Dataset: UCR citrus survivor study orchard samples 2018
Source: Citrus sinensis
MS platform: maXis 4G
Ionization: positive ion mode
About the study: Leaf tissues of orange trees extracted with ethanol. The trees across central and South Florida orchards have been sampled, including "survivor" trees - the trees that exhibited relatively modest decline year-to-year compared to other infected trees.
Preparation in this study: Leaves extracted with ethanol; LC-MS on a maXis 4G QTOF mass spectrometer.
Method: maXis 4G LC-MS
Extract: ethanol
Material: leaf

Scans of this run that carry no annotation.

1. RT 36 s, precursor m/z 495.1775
136.0613|5
177.0549|13
229.0883|8
251.0672|32
252.0708|6
265.0835|100
265.1553|23
266.0907|9
267.0448|4
267.0999|38
268.1020|11
269.0799|6
285.1109|4

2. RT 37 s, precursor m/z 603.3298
81.0306|30
125.0575|19
163.1477|6
183.1024|11
203.0629|5
229.0878|6
243.1680|27
244.1790|6
259.0933|8
260.1012|8
278.1202|6
278.1990|5
281.0822|16
283.1624|8
286.0802|5
287.0894|5
287.1174|5
289.0911|100
327.1639|10
345.0075|6
345.2407|56
346.2434|34
347.2465|6
349.1429|20
350.1502|5
377.1384|7
386.1081|9
491.1412|6

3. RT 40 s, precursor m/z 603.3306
81.0309|17
105.0327|6
125.0588|16
139.0440|6
158.9969|6
163.1472|6
165.1576|6
188.0650|6
193.0198|7
203.0516|6
204.0189|6
213.0537|8
229.0891|14
243.0594|15
243.1710|22
287.1140|19
289.0868|35
303.0727|5
303.1108|6
327.1570|11
337.0511|10
345.2401|100
346.2442|7
349.1420|22
356.8289|6
365.0809|7
491.1451|6
529.1152|6

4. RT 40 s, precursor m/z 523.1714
117.0548|8
120.0860|8
145.0302|14
146.0617|24
177.0524|38
187.0388|7
188.0699|85
197.0755|7
205.0997|46
206.1004|7
207.1048|8
211.0709|7
213.0613|7
229.0860|16
230.0802|7
259.0966|39
260.0984|18
265.0847|100
265.1547|20
266.0895|7
266.1604|16
267.1035|18
281.0775|55
297.0472|10
337.0526|14
343.0981|8
345.0626|11
405.1078|7

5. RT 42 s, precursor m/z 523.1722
82.0735|9
139.0392|9
143.0750|9
146.0603|29
159.0892|12
175.0410|11
177.0573|27
188.0695|100
189.0586|18
205.0503|10
205.0970|38
206.1026|11
229.0497|16
229.0828|40
230.0885|10
239.0734|11
243.0949|10
245.1145|18
259.0941|38
265.0837|86
265.1557|35
266.0864|16
267.0414|12
267.0974|40
281.0763|76
282.0793|9
289.0909|15
368.0708|11

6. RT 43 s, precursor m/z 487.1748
120.0825|3
159.0412|3
166.0858|4
189.0524|6
205.0477|3
217.0518|3
227.0699|4
229.0483|10
229.0873|22
243.1002|17
245.1170|8
259.0960|100
260.1011|15

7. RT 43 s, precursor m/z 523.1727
115.0836|9
117.0635|8
146.0589|28
159.0902|12
175.0397|11
177.0537|38
188.0712|92
189.0534|14
189.0697|15
205.0960|50
206.1055|16
227.0719|11
229.0854|55
230.0909|12
242.0969|19
245.1245|14
248.0627|10
259.0978|32
260.1036|21
265.0866|100
265.1526|20
266.0867|14
267.1056|33
281.0791|86
285.1182|9
297.0497|12
299.0939|16
405.1504|10

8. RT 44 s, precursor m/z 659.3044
81.0309|5
125.0585|8
138.0518|10
145.0332|7
146.0345|6
163.1483|12
166.0742|6
182.0457|15
185.0329|7
229.0868|22
243.1729|16
244.1090|5
255.0798|5
297.0586|11
313.2076|6
334.1137|8
337.0140|6
337.0549|100
339.1156|9
344.0994|44
345.1002|10
345.2391|15
403.1787|5
415.0832|6
440.1368|5
459.0555|6
477.0869|5
501.1105|5

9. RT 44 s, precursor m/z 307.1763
80.8865|21
105.0335|29
114.9466|15
130.0509|17
131.1340|29
141.0196|14
145.0276|43
155.0014|17
177.0553|100
185.0923|19
198.0417|16
201.0092|16
203.1764|14
213.0242|14
214.0632|16
229.0847|37
231.0239|16
240.0392|17
245.1246|14
257.0640|42
261.0618|15
266.0676|21
267.1000|51
268.1040|14
269.0046|17
273.0673|21
274.0855|19
292.0746|15

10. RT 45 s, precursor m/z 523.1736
118.0668|13
144.0783|12
144.9433|9
146.0593|25
177.0583|33
179.0834|8
188.0715|100
189.0765|12
203.0502|9
205.0958|43
206.0999|9
229.0853|36
245.1177|21
246.1238|12
259.0963|32
263.0633|8
263.1220|11
263.1534|9
265.0866|84
265.1583|29
267.0993|31
275.0164|9
281.0796|89
282.0811|10
289.0846|17
305.1121|8
368.1378|8
406.1295|9

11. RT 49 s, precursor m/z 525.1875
81.0346|10
144.0794|12
146.0606|17
160.0775|11
168.0845|7
171.0334|7
177.0561|31
188.0714|71
189.0697|12
203.0368|9
204.0266|8
205.0983|99
229.0822|43
261.0584|7
265.0856|100
265.1572|40
266.1611|9
267.0420|10
267.0973|44
281.0800|88
282.0803|7
283.1017|8
289.0831|16
299.1912|8
322.1058|10
334.0977|8
353.0294|8
523.1684|10

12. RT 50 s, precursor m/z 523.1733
146.0614|24
159.0930|8
171.0482|7
177.0549|24
178.0589|8
188.0681|65
189.0726|27
205.0982|51
206.1028|21
229.0857|30
230.0845|9
245.1139|10
246.1220|15
259.0964|31
260.0997|7
261.0674|9
265.0846|100
265.1520|16
266.0823|13
266.1585|8
267.1021|35
273.0777|7
281.0810|47
282.0805|16
289.0890|12
299.0913|7
479.0760|10
521.1358|12

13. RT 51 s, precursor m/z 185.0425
109.0325|17
115.0565|15
115.9641|15
116.0016|19
120.0813|36
128.0649|12
128.9503|22
129.0174|12
130.9695|15
141.9581|24
143.9609|30
151.1528|19
152.0236|19
152.1536|15
159.0818|16
161.0362|55
162.0598|16
163.0072|14
165.9500|11
170.0382|51
173.0420|22
174.0421|13
179.0443|61
179.9860|19
180.0482|15
181.9461|12
182.0716|13
185.0430|100

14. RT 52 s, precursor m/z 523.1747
127.0415|6
144.0814|8
146.0597|30
159.0936|8
177.0544|44
188.0720|75
205.0980|100
206.1034|19
213.0723|7
229.0845|61
230.0913|13
244.0980|7
245.1164|15
259.0993|24
260.1035|13
265.0826|78
265.1572|27
266.0927|10
267.1020|40
281.0790|79
289.0834|7
297.0551|17
299.0865|18
300.0898|10
337.0485|7
344.1001|16
358.0667|7
521.1439|9

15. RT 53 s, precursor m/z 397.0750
131.0499|10
159.0432|14
175.0095|21
197.0169|13
198.0229|10
201.0531|15
229.0867|16
234.1129|21
239.0240|16
262.0586|10
311.0759|15
314.8365|9
317.0808|12
325.0231|9
329.0994|11
348.0565|10
353.0940|11
362.1592|17
371.0284|14
372.0414|12
377.1123|20
386.0550|10
386.1091|38
389.0393|11
390.0307|11
395.0781|10
395.1041|12
397.0740|100

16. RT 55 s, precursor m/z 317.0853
77.0384|5
101.0223|6
105.0335|100
106.0374|8
123.0412|6
137.0234|11
155.0329|7
259.0982|5
317.0854|19

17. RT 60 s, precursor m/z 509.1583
177.0527|4
185.0400|4
229.0857|4
245.1198|5
251.0698|31
252.0724|6
260.0972|6
261.0994|4
265.0818|9
265.1546|12
266.1566|3
267.1024|4
269.0810|10
281.0364|5
281.0791|100
282.0836|20
299.0887|22
300.0994|4
345.2373|6

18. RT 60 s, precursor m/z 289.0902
85.0297|9
105.0356|7
125.0493|6
131.0489|8
158.9983|10
159.0438|6
202.0828|13
211.0764|11
214.0625|7
215.0517|5
219.9148|7
225.0221|5
229.0863|100
230.0892|15
230.9786|5
231.0905|4
243.0487|19
251.0649|45
257.0620|14
266.0682|30
267.0008|10
268.0307|5
269.0768|24
270.0700|5
275.0800|15
285.0155|10
287.0686|5
289.0879|66

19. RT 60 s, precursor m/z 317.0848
77.0377|5
101.0225|8
105.0332|100
106.0370|12
111.0071|3
123.0441|12
137.0233|10
153.0512|3
155.0319|8
317.0838|21

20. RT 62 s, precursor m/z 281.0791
81.0365|7
83.0856|14
105.0306|7
119.0682|6
127.0446|7
147.0429|6
150.0754|6
157.0381|6
157.9814|6
163.0706|9
165.0548|6
169.0492|7
173.0357|7
195.1457|7
198.9932|10
201.0755|7
208.1182|7
221.0661|7
227.0713|7
237.1287|7
243.1018|10
245.1155|7
258.0796|15
259.0724|6
260.1026|9
267.0641|9
267.1001|8
281.0783|100

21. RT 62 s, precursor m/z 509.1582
169.0529|3
177.0563|12
185.0446|9
188.0712|4
205.0988|4
229.0883|7
243.1692|4
251.0695|47
252.0724|13
265.0819|12
265.1562|13
267.1012|4
269.0774|14
281.0791|100
282.0836|23
289.0872|3
299.0920|23
345.2356|4

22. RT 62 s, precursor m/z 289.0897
105.0324|13
127.0412|7
128.0410|6
158.0720|6
175.0360|16
187.0383|7
201.1274|5
211.0759|11
213.0552|20
215.0570|8
228.0616|6
229.0883|100
230.0877|12
230.1185|12
235.0608|7
241.0528|6
243.0505|24
248.0586|9
251.0712|54
257.0650|11
259.0929|7
266.0705|17
267.0177|5
269.0768|13
271.0755|8
275.0806|37
276.0831|9
289.0915|84

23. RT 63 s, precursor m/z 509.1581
105.0353|3
125.0599|5
145.0283|4
147.0433|3
177.0555|24
185.0410|10
229.0884|5
243.1731|4
245.1131|6
251.0688|30
252.0698|10
259.0956|5
260.1026|3
265.0869|8
265.1537|12
266.0797|3
269.0781|5
281.0794|100
282.0899|8
287.0737|4
299.0890|17

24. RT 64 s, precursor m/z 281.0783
84.9587|8
85.0283|7
101.0588|6
101.0967|6
125.1273|14
136.0721|6
145.0172|7
157.0116|12
159.9982|8
170.9995|6
185.9074|8
203.1836|8
205.0379|10
211.0770|9
220.1754|8
221.1163|12
229.0768|9
231.0985|9
238.1753|8
246.0798|7
255.0379|6
258.0800|8
261.0352|7
264.0510|6
265.1285|6
268.0688|6
277.0615|12
281.0811|100

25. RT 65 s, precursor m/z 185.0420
109.9925|8
115.0513|8
119.0870|10
124.0488|5
128.0591|12
131.0495|10
134.0212|16
137.0204|11
141.0120|9
141.0512|5
142.9518|9
143.0275|25
143.0769|8
145.0540|7
146.0616|20
148.9749|12
156.0876|11
158.0679|11
159.9722|6
161.0381|19
166.0473|9
169.0700|8
170.0445|51
171.0414|10
179.0476|12
179.9548|10
185.0442|100

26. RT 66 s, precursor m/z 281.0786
83.0835|11
97.0251|11
102.0519|14
106.0354|25
110.0749|12
120.0813|23
123.1191|12
129.0124|12
132.0546|13
133.0511|11
134.0588|11
136.0753|26
145.0522|13
147.0439|13
152.9893|10
159.0443|14
175.0382|16
182.0818|13
189.0561|11
194.9960|13
202.1098|12
203.0590|18
217.0983|10
229.0876|16
265.1584|13
266.2729|12
277.0710|19
281.0768|100

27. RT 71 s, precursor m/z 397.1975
105.0163|11
123.0448|14
127.0404|24
149.0630|22
150.0579|12
177.0290|11
177.0549|48
187.0237|11
205.0967|10
218.0819|14
220.0970|12
222.8454|11
229.0881|17
232.0988|12
234.1128|100
260.1302|34
268.0749|11
273.0789|16
289.1563|14
307.1690|54
344.1530|14
360.2509|13
361.1783|46
362.1653|11
379.1960|29
380.1847|19
395.1511|15
395.1851|21

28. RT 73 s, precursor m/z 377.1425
115.0512|8
121.0687|5
127.0406|8
136.0570|6
147.0413|16
151.0376|9
154.0864|5
169.0189|5
175.0381|11
177.0526|11
197.1297|6
213.0744|15
216.0794|5
218.1204|8
229.0878|11
233.0313|8
233.1510|6
271.0962|6
289.0456|9
290.0547|7
324.2203|10
360.2441|10
361.2460|8
362.2561|43
375.1110|14
375.1584|6
375.2186|8
377.1418|100

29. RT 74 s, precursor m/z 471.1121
118.0642|7
139.0384|3
143.0726|4
146.0608|15
147.0506|4
163.0412|13
175.0403|9
187.0399|3
188.0706|61
189.0718|17
201.0542|5
201.0904|5
205.0672|8
205.0973|61
206.1019|4
211.0761|4
229.0865|100
230.0888|16
243.1040|14
244.1068|5
245.1177|24
265.1561|3
269.1217|4
272.1319|8
290.1451|12
294.1875|4
317.0877|5
471.1096|87

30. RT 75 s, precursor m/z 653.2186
105.0321|3
118.0638|4
145.0296|5
146.0598|23
159.0923|3
162.0572|4
170.0600|4
177.0555|34
178.0578|6
188.0707|100
189.0749|14
205.0981|99
206.1010|12
265.1534|22
266.1592|6
331.1020|9
337.0537|85
338.0566|18
339.0573|4
409.0722|4
427.2161|4
651.2506|4
